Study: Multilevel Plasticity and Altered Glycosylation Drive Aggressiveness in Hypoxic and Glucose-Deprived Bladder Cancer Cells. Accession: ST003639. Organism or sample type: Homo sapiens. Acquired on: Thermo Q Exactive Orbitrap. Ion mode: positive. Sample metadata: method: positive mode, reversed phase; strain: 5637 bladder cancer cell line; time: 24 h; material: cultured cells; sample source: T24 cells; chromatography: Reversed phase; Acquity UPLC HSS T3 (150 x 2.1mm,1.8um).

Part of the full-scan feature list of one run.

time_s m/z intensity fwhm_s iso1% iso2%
397 315.1201 9.3e4 6 - -
397 90.5494 5.4e4 67 - -
398 94.5460 2.8e5 93 - -
398 135.9803 1.8e5 15 - -
398 102.5330 1.6e5 204 - -
398 425.0677 1.5e5 8 - -
398 368.0696 1.3e5 6 - -
398 293.1148 1.3e5 6 - -
398 210.5483 1.1e5 9 - -
398 107.0707 8.2e4 19 - -
398 227.0827 7.2e4 8 - -
398 83.0862 6.4e4 51 - -
398 71.9526 6.0e4 42 - -
398 211.1692 4.9e4 20 - -
399 127.9822 7.6e4 15 - -
399 175.1118 5.9e4 26 - -
399 183.1380 5.3e4 19 - -
399 84.1020 5.1e4 40 - -
401 90.0090 2.3e5 28 - -
401 263.2215 8.8e4 5 - -
401 280.2482 7.7e4 6 - -
401 183.0808 7.4e4 9 - -
401 113.9597 7.2e4 11 - -
402 151.0753 7.6e4 55 - -
402 447.3466 5.9e4 10 - -
403 424.3417 1.0e5 6 - -
405 130.9775 7.9e4 101 - -
406 129.1275 8.3e4 18 - -
406 253.1798 6.5e4 19 - -
406 206.1175 5.3e4 15 - -
406 183.0509 5.1e4 14 - -
407 198.1853 1.3e5 8 - -
407 136.0389 1.1e5 14 - -
407 328.3208 7.5e4 5 - -
407 392.2881 7.5e4 29 - -
407 141.9646 5.5e4 24 - -
407 137.0001 5.5e4 8 - -
408 356.3520 2.8e5 15 27 -
408 103.0394 1.7e5 60 - -
408 407.7559 1.4e5 109 - -
408 115.9578 9.9e4 149 - -
408 232.9283 6.1e4 6 - -
408 416.8495 5.7e4 33 - -
410 90.0089 1.8e5 6 - -
410 140.0213 9.5e4 232 - -
410 127.9825 8.1e4 99 - -
410 413.2661 6.1e4 15 - -
411 213.1849 7.5e4 52 - -
411 166.9550 6.3e4 24 - -
411 84.0608 5.0e4 17 - -
412 263.1674 1.5e5 5 - -
412 148.9770 9.3e4 44 - -
412 401.8741 7.9e4 74 - -
412 74.0329 6.2e4 12 - -
412 289.9267 5.2e4 19 - -
415 113.9701 9.4e4 17 - -
415 102.0378 7.1e4 78 - -
415 130.4920 6.0e4 23 - -
416 90.0090 1.8e5 32 - -
416 127.0754 1.3e5 17 - -
416 257.0992 1.1e5 17 - -
416 91.0251 7.8e4 123 - -
416 192.0619 7.6e4 110 - -
416 190.9572 6.5e4 23 - -
416 321.8987 6.0e4 39 - -
416 158.9488 5.4e4 22 - -
417 137.9985 2.8e5 179 - -
417 311.9459 2.8e5 179 - -
417 99.0141 2.4e5 6 - -
417 205.1587 8.9e4 20 - -
417 151.1481 6.7e4 6 - -
417 108.0448 6.5e4 125 - -
419 249.1828 1.4e5 9 - -
419 219.1128 1.2e5 10 - -
419 105.0339 8.9e4 58 - -
419 79.0187 7.1e4 59 - -
419 168.0103 6.6e4 73 - -
420 208.0394 2.5e5 245 - -
420 191.1794 1.1e5 12 - -
420 244.2270 1.1e5 5 - -
420 306.2636 9.9e4 5 - -
420 113.9599 6.0e4 21 - -
421 231.9709 5.8e4 12 - -
421 223.1692 5.4e4 15 - -
421 130.0434 5.0e4 18 - -
423 141.9833 1.6e5 210 - -
423 247.5961 8.9e4 8 - -
423 109.0765 6.6e4 24 - -
424 99.0142 2.6e5 15 - -
424 214.9175 2.1e5 182 - -
424 432.2379 1.6e5 6 - -
424 393.7403 1.1e5 104 - -
424 460.2690 1.0e5 6 - -
424 127.9540 6.4e4 54 - -
424 229.8929 5.3e4 24 - -
424 192.9763 5.0e4 15 - -
425 231.1591 8.4e4 6 - -
425 118.1059 5.3e4 12 - -
428 170.0965 1.8e5 12 - -
428 143.0491 6.9e4 19 - -
